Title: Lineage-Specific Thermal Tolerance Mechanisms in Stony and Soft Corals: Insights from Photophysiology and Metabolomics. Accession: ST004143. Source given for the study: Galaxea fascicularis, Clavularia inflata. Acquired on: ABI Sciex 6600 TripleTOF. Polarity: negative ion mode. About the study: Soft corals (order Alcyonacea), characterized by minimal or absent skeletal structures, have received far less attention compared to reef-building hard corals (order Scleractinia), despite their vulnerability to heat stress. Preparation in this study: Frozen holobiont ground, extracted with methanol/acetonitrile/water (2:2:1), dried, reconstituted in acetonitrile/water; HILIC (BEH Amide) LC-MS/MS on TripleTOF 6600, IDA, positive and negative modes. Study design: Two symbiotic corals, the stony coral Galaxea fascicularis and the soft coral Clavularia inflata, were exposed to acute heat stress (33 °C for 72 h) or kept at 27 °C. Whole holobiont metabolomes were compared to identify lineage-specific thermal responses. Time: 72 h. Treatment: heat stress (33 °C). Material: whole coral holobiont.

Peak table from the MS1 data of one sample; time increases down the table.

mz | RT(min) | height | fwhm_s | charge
182.997 | 1.70 | 6.2e5 | 7 | -
223.134 | 1.70 | 5.5e5 | 3 | -
153.031 | 1.70 | 5.2e5 | 14 | -
451.284 | 1.71 | 1.7e6 | 17 | -
676.429 | 1.71 | 1.4e6 | 5 | 1
163.026 | 1.71 | 9.6e5 | 20 | -
262.047 | 1.71 | 7.1e5 | 30 | -
779.582 | 1.71 | 6.1e5 | 24 | -
150.031 | 1.71 | 5.1e5 | 11 | -
347.259 | 1.72 | 7.3e6 | 5 | 1
383.280 | 1.72 | 2.6e6 | 5 | -
594.378 | 1.72 | 1.9e6 | 7 | 1
861.584 | 1.72 | 1.3e6 | 25 | -
387.252 | 1.72 | 1.3e6 | 5 | -
1059.553 | 1.72 | 8.5e5 | 7 | -
907.546 | 1.72 | 7.0e5 | 5 | -
116.934 | 1.72 | 6.1e5 | 16 | -
331.085 | 1.72 | 5.7e5 | 5 | -
132.032 | 1.72 | 5.4e5 | 22 | -
864.621 | 1.72 | 5.4e5 | 8 | -
568.280 | 1.73 | 5.0e6 | 11 | -
858.610 | 1.73 | 4.0e6 | 31 | -
570.402 | 1.73 | 1.5e6 | 7 | 1
662.413 | 1.73 | 1.2e6 | 5 | -
764.527 | 1.73 | 1.0e6 | 11 | -
547.235 | 1.73 | 9.2e5 | 4 | -
241.160 | 1.73 | 7.2e5 | 11 | -
149.061 | 1.73 | 6.3e5 | 5 | -
72.009 | 1.73 | 6.0e5 | 24 | -
1057.539 | 1.73 | 5.2e5 | 4 | -
91.030 | 1.74 | 8.8e6 | 3 | -
870.590 | 1.74 | 9.2e5 | 13 | -
171.030 | 1.74 | 8.2e5 | 38 | -
284.268 | 1.74 | 7.3e5 | 11 | -
88.015 | 1.74 | 6.2e5 | 14 | -
150.992 | 1.74 | 6.1e5 | 13 | -
624.312 | 1.74 | 6.0e5 | 5 | -
379.249 | 1.74 | 5.2e5 | 10 | -
75.009 | 1.75 | 8.5e6 | 21 | -
784.574 | 1.75 | 2.2e6 | 27 | -
898.621 | 1.75 | 1.9e6 | 14 | 1
587.392 | 1.75 | 1.4e6 | 9 | -
834.567 | 1.75 | 7.1e5 | 6 | -
98.976 | 1.75 | 6.8e5 | 30 | -
662.322 | 1.75 | 6.8e5 | 6 | -
159.068 | 1.75 | 6.4e5 | 21 | -
798.589 | 1.75 | 5.9e5 | 5 | -
1067.543 | 1.75 | 5.7e5 | 19 | -
630.400 | 1.75 | 5.1e5 | 3 | -
902.604 | 1.76 | 1.8e6 | 11 | 1
884.604 | 1.76 | 1.1e6 | 12 | 1
740.521 | 1.76 | 1.0e6 | 22 | -
181.087 | 1.76 | 8.6e5 | 19 | -
345.094 | 1.76 | 6.4e5 | 3 | -
783.542 | 1.76 | 5.2e5 | 9 | -
708.509 | 1.76 | 5.2e5 | 5 | -
327.218 | 1.77 | 2.2e6 | 5 | -
636.443 | 1.77 | 1.9e6 | 7 | -
542.371 | 1.77 | 9.1e5 | 6 | -
634.382 | 1.77 | 9.1e5 | 4 | -
626.311 | 1.77 | 7.3e5 | 5 | -
871.592 | 1.77 | 6.3e5 | 3 | -
530.370 | 1.78 | 6.7e6 | 7 | 1
118.965 | 1.78 | 1.6e6 | 48 | -
563.323 | 1.78 | 1.5e6 | 5 | 1
606.329 | 1.78 | 1.2e6 | 5 | -
650.456 | 1.78 | 6.7e5 | 5 | -
496.248 | 1.78 | 6.3e5 | 7 | -
421.273 | 1.78 | 4.7e5 | 5 | -
327.233 | 1.80 | 3.2e6 | 10 | 1
277.060 | 1.80 | 8.9e5 | 5 | -
599.300 | 1.80 | 7.8e5 | 4 | -
301.105 | 1.80 | 6.2e5 | 3 | -
158.036 | 1.80 | 5.6e5 | 10 | -
839.494 | 1.80 | 5.3e5 | 7 | -
143.035 | 1.81 | 3.1e6 | 70 | -
533.410 | 1.81 | 1.6e6 | 7 | -
101.061 | 1.81 | 1.4e6 | 5 | -
97.004 | 1.81 | 1.2e6 | 67 | -
767.581 | 1.81 | 9.8e5 | 37 | -
576.412 | 1.81 | 9.5e5 | 7 | -
860.621 | 1.81 | 8.5e5 | 18 | -
593.366 | 1.81 | 7.4e5 | 6 | -
222.044 | 1.81 | 6.6e5 | 7 | -
199.134 | 1.81 | 6.4e5 | 7 | -
404.266 | 1.81 | 6.1e5 | 12 | -
516.355 | 1.81 | 6.1e5 | 5 | -
233.118 | 1.81 | 5.9e5 | 4 | -
149.977 | 1.81 | 5.8e5 | 7 | -
140.010 | 1.81 | 4.9e5 | 6 | -
303.160 | 1.82 | 2.1e6 | 13 | -
266.034 | 1.82 | 2.1e6 | 19 | -
467.230 | 1.82 | 7.0e5 | 5 | -
99.020 | 1.83 | 8.7e6 | 39 | -
580.315 | 1.83 | 1.5e6 | 5 | -
593.428 | 1.83 | 1.0e6 | 5 | -
351.254 | 1.83 | 8.8e5 | 4 | -
173.036 | 1.83 | 7.1e5 | 18 | -
437.304 | 1.84 | 8.1e6 | 8 | 1
301.217 | 1.84 | 7.9e6 | 10 | 1
